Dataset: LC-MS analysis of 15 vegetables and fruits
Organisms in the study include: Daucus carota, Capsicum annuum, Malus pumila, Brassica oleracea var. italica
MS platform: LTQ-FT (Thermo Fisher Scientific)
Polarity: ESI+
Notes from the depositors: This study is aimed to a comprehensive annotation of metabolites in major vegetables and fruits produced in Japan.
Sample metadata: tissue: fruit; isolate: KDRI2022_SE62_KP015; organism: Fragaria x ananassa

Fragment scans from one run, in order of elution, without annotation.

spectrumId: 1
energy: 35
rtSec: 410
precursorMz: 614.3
peaks:
- [307.3, 100]
- [572.8, 76]
- [537.1, 68]
- [485.1, 59]
- [569.3, 54]
- [605.3, 49]
- [356.1, 36]
- [286.6, 34]
- [357.0, 34]
- [299.8, 31]

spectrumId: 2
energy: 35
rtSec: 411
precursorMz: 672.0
peaks:
- [654.1, 100]
- [538.2, 19]
- [626.0, 15]
- [467.2, 15]
- [655.0, 13]
- [612.0, 11]
- [596.1, 9]
- [629.8, 9]

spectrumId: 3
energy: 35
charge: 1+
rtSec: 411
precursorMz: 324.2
peaks:
- [269.2, 100]
- [268.1, 66]
- [288.8, 11]
- [307.1, 8]
- [212.1, 4]
- [271.0, 3]
- [213.0, 3]
- [297.1, 2]
- [252.9, 2]
- [162.9, 2]

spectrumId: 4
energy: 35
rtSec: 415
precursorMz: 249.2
peaks:
- [172.9, 100]
- [114.9, 35]
- [231.0, 29]
- [175.0, 13]
- [116.9, 13]
- [203.1, 9]
- [100.9, 6]
- [221.1, 5]
- [207.1, 5]
- [193.0, 4]

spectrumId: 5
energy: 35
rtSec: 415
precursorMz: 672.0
peaks:
- [656.9, 100]
- [655.7, 87]
- [583.9, 74]
- [617.1, 53]
- [654.8, 44]
- [644.7, 38]
- [663.0, 37]
- [653.8, 21]
- [636.6, 13]

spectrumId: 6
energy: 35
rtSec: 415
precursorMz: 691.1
peaks:
- [673.6, 100]
- [649.7, 80]
- [483.8, 80]
- [631.6, 62]
- [656.1, 41]
- [578.4, 32]
- [676.6, 32]

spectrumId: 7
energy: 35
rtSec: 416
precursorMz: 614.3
peaks:
- [596.1, 100]
- [439.0, 58]
- [516.8, 42]
- [371.2, 42]
- [597.1, 33]
- [306.5, 30]
- [356.8, 28]
- [612.5, 28]
- [553.0, 25]
- [572.7, 22]

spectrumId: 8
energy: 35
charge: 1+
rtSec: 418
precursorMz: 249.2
peaks:
- [173.0, 100]
- [114.9, 35]
- [231.0, 25]
- [116.9, 13]
- [175.1, 11]
- [203.0, 10]
- [221.1, 6]
- [207.1, 5]
- [100.9, 3]
- [193.0, 3]

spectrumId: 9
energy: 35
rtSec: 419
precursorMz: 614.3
peaks:
- [585.3, 100]
- [568.0, 87]
- [516.2, 86]
- [596.1, 85]
- [569.0, 64]
- [450.7, 59]
- [597.4, 57]
- [521.1, 52]
- [323.3, 29]
- [359.0, 24]

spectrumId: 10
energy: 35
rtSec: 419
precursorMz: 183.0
peaks:
- [141.8, 100]
- [165.0, 6]
- [123.1, 2]
- [159.8, 2]
- [104.9, 2]
- [138.9, 1]
- [136.9, 1]

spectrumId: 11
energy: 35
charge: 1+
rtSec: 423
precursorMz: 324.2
peaks:
- [268.2, 100]
- [212.0, 3]
- [279.1, 1]

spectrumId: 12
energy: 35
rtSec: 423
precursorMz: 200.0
peaks:
- [158.8, 100]
- [182.1, 2]
- [97.9, 1]
- [172.0, 1]

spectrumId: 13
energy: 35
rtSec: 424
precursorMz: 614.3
peaks:
- [578.5, 100]
- [403.1, 55]
- [552.9, 39]
- [595.8, 26]
- [501.2, 26]
- [596.9, 26]
- [571.2, 25]
- [554.1, 23]
- [356.9, 23]
- [569.1, 16]

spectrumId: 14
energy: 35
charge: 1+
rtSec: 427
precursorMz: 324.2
peaks:
- [268.2, 100]
- [212.1, 3]

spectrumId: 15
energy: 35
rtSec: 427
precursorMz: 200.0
peaks:
- [158.8, 100]
- [182.0, 3]
- [172.0, 2]
- [181.1, 1]
- [164.1, 1]
- [122.0, 1]

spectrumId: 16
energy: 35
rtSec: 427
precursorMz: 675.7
peaks:
- [612.4, 100]
- [555.7, 72]
- [574.2, 56]
- [668.7, 56]
- [576.4, 39]
- [631.2, 35]
- [619.1, 31]
- [629.0, 27]
- [595.9, 21]

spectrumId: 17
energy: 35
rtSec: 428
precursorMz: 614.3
peaks:
- [587.6, 100]
- [584.2, 97]
- [567.5, 66]
- [358.0, 61]
- [566.0, 50]
- [573.0, 47]
- [455.2, 30]
- [570.0, 29]
- [504.6, 25]
- [597.4, 23]

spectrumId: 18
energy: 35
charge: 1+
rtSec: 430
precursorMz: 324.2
peaks:
- [268.2, 100]
- [212.1, 3]

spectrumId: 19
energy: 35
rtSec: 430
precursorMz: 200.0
peaks:
- [158.8, 100]
- [182.1, 3]
- [172.0, 2]
- [176.7, 1]

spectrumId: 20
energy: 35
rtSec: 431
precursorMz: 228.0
peaks:
- [186.9, 100]
- [210.0, 6]
- [209.1, 4]
- [200.1, 2]
- [181.8, 2]
- [199.2, 2]
- [205.0, 1]
- [83.9, 1]

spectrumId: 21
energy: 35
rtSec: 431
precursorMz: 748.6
peaks:
- [720.1, 100]
- [739.3, 95]
- [653.0, 82]
- [709.2, 68]
- [729.5, 39]
- [612.1, 34]
- [712.5, 22]
- [734.6, 21]

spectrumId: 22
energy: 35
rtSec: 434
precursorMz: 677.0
peaks:
- [670.9, 100]
- [254.4, 65]
- [640.9, 57]
- [677.0, 47]
- [653.7, 26]
- [510.0, 23]
- [597.6, 17]
- [659.7, 14]

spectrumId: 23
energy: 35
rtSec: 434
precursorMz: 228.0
peaks:
- [186.8, 100]
- [210.0, 8]
- [83.8, 2]
- [182.1, 2]
- [200.1, 2]
- [209.3, 2]

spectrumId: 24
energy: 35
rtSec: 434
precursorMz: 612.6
peaks:
- [591.6, 100]
- [357.0, 79]
- [468.1, 54]
- [594.3, 52]
- [267.3, 51]
- [602.9, 48]
- [500.0, 42]
- [356.4, 29]
- [469.0, 27]
- [567.5, 25]

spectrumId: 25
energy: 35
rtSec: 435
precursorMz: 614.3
peaks:
- [573.8, 100]
- [567.9, 84]
- [582.2, 77]
- [397.3, 75]
- [597.4, 65]
- [577.8, 57]
- [415.2, 56]
- [307.3, 49]
- [323.2, 39]
- [265.2, 39]

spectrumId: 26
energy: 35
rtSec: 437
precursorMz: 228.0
peaks:
- [186.8, 100]
- [210.1, 6]
- [209.1, 3]
- [182.0, 2]
- [181.0, 2]
- [200.1, 2]
- [191.1, 1]
- [185.2, 1]
- [204.9, 1]

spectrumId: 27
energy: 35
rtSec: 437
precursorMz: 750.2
peaks:
- [732.0, 100]
- [690.8, 35]
- [703.9, 28]
- [750.1, 25]
- [667.5, 24]
- [713.9, 23]
- [696.7, 23]
- [733.1, 20]
- [683.6, 15]
- [542.5, 9]

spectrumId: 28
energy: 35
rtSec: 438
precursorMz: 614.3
peaks:
- [572.7, 100]
- [599.5, 86]
- [581.9, 32]
- [592.4, 28]
- [333.5, 25]
- [578.3, 20]
- [299.4, 18]
- [533.4, 15]
- [283.2, 13]
- [515.7, 11]

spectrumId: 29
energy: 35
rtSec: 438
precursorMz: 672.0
peaks:
- [662.8, 100]
- [630.6, 45]
- [591.6, 41]
- [644.6, 40]
- [648.5, 26]
- [635.9, 17]

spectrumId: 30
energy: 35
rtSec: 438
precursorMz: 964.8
peaks:
- [941.3, 100]

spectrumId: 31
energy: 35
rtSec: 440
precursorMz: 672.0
peaks:
- [655.1, 100]
- [625.8, 73]
- [635.3, 53]
- [602.5, 45]
- [651.3, 40]
- [628.5, 33]
- [653.5, 27]
- [521.1, 26]
- [607.5, 24]
- [630.3, 19]

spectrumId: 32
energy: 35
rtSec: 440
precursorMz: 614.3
peaks:
- [596.1, 100]
- [567.7, 48]
- [614.6, 32]
- [604.6, 28]
- [455.7, 19]
- [411.3, 17]
- [322.8, 15]
- [257.3, 10]
- [533.6, 9]

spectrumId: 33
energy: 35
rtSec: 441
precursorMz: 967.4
peaks:
- [950.6, 100]
- [923.8, 60]
- [862.9, 32]

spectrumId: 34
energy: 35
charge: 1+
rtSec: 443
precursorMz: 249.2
peaks:
- [172.9, 100]
- [114.8, 34]
- [231.1, 25]
- [116.9, 15]
- [203.0, 9]
- [174.9, 8]
- [220.9, 7]
- [100.9, 6]
- [207.0, 5]
- [189.0, 3]

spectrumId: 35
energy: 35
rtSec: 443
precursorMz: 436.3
peaks:
- [391.0, 100]
- [260.1, 5]
- [418.2, 3]
- [395.1, 2]
- [282.2, 2]
- [391.9, 1]
- [419.3, 1]
- [279.1, 1]

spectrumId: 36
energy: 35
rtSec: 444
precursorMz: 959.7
peaks:
- [898.6, 100]

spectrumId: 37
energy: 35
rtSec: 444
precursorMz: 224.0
peaks:
- [182.9, 100]
- [206.0, 52]
- [208.1, 24]
- [207.0, 15]
- [178.0, 14]
- [182.1, 9]
- [200.8, 6]
- [146.1, 4]
- [177.1, 4]
- [180.9, 3]

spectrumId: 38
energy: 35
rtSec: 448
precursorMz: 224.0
peaks:
- [182.9, 100]
- [206.1, 39]
- [208.1, 18]
- [196.1, 15]
- [178.0, 12]
- [207.1, 12]
- [200.7, 8]
- [164.0, 4]
- [181.9, 4]
- [180.0, 4]

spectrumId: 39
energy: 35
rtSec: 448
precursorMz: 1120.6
peaks:
- [1120.8, 100]
- [877.9, 63]
- [1052.8, 48]
- [990.4, 20]
- [646.2, 16]

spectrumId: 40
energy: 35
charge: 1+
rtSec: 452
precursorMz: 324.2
peaks:
- [268.2, 100]
- [212.1, 4]
- [306.1, 1]

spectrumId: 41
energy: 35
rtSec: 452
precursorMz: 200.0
peaks:
- [158.8, 100]
- [182.1, 2]
- [176.8, 2]
- [171.9, 2]
- [96.9, 1]
- [83.9, 1]

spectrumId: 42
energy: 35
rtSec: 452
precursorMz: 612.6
peaks:
- [567.0, 100]
- [594.6, 75]
- [608.0, 46]
- [568.6, 42]
- [269.2, 31]
- [463.4, 25]
- [570.9, 23]
- [299.2, 21]
- [355.5, 13]
- [596.1, 10]

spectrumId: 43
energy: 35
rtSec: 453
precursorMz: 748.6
peaks:
- [712.8, 100]
- [710.4, 33]
- [657.7, 28]

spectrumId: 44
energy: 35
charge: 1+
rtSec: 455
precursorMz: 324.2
peaks:
- [268.2, 100]
- [212.0, 2]
- [278.9, 2]
- [306.1, 1]

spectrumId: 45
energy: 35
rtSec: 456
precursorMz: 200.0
peaks:
- [158.8, 100]
- [182.0, 3]
- [172.0, 2]
- [176.7, 1]
- [83.0, 1]
- [122.0, 1]

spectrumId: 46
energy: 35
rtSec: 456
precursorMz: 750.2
peaks:
- [732.2, 100]
- [392.1, 67]

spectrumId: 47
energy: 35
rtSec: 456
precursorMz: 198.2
peaks:
- [82.9, 100]
- [96.9, 95]
- [106.9, 69]
- [94.9, 62]
- [121.0, 57]
- [80.9, 51]
- [180.1, 43]
- [68.9, 43]
- [111.0, 42]
- [113.9, 42]

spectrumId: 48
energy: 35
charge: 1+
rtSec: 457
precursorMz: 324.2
peaks:
- [269.1, 100]
- [268.2, 86]
- [288.8, 12]
- [307.1, 11]
- [213.0, 4]
- [271.1, 2]
- [212.2, 2]
- [297.1, 2]
- [252.9, 2]
- [163.0, 1]

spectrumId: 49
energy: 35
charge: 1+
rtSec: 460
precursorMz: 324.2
peaks:
- [268.1, 100]
- [212.1, 3]
- [279.0, 1]

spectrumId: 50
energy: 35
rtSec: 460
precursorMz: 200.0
peaks:
- [158.8, 100]
- [182.1, 3]
- [172.0, 3]
- [122.0, 1]
- [82.9, 1]
- [176.8, 1]
- [164.1, 1]

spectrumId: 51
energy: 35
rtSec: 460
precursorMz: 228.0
peaks:
- [186.9, 100]
- [210.0, 6]
- [209.0, 3]
- [200.1, 3]
- [182.1, 3]
- [191.2, 1]

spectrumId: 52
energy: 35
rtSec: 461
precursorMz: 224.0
peaks:
- [182.9, 100]
- [206.0, 43]
- [207.1, 23]
- [208.1, 16]
- [178.1, 16]
- [196.1, 9]
- [200.8, 5]
- [210.2, 3]
- [120.9, 3]
- [164.9, 3]

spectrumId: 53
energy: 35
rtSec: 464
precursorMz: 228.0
peaks:
- [186.9, 100]
- [210.1, 7]
- [200.0, 3]
- [182.1, 3]
- [209.1, 2]
- [96.9, 1]
- [205.0, 1]
- [83.8, 1]

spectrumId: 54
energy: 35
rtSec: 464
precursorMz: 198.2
peaks:
- [82.8, 100]
- [96.9, 85]
- [68.9, 52]
- [80.9, 50]
- [106.9, 50]
- [121.0, 42]
- [92.8, 42]
- [94.9, 40]
- [180.0, 35]
- [99.9, 33]

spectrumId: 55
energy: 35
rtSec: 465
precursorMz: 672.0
peaks:
- [652.7, 100]
- [609.2, 38]
- [628.7, 34]
- [509.6, 26]
- [523.6, 21]
- [630.8, 13]
- [415.2, 10]
- [654.4, 6]

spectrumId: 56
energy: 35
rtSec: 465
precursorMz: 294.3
peaks:
- [249.0, 100]
- [276.0, 7]
- [252.1, 4]
- [253.0, 3]
- [234.3, 3]
- [277.0, 3]
- [172.9, 3]
- [249.9, 2]
- [266.0, 2]
- [235.1, 2]

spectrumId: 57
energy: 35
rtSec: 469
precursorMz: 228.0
peaks:
- [186.8, 100]
- [210.1, 6]
- [199.4, 3]
- [209.0, 2]
- [182.1, 2]
- [191.2, 2]
- [200.1, 1]
- [204.8, 1]

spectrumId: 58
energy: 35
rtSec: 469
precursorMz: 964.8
peaks:
- [933.1, 100]

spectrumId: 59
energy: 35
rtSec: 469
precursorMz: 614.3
peaks:
- [567.8, 100]
- [307.3, 56]
- [517.5, 47]
- [596.8, 18]
- [527.8, 17]
- [323.4, 16]
- [568.4, 11]
- [265.1, 7]

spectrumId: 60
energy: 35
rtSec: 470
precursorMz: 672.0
peaks:
- [635.6, 100]
- [657.1, 96]
- [479.5, 60]
- [555.5, 56]
- [648.3, 55]
- [654.1, 46]
- [371.3, 17]
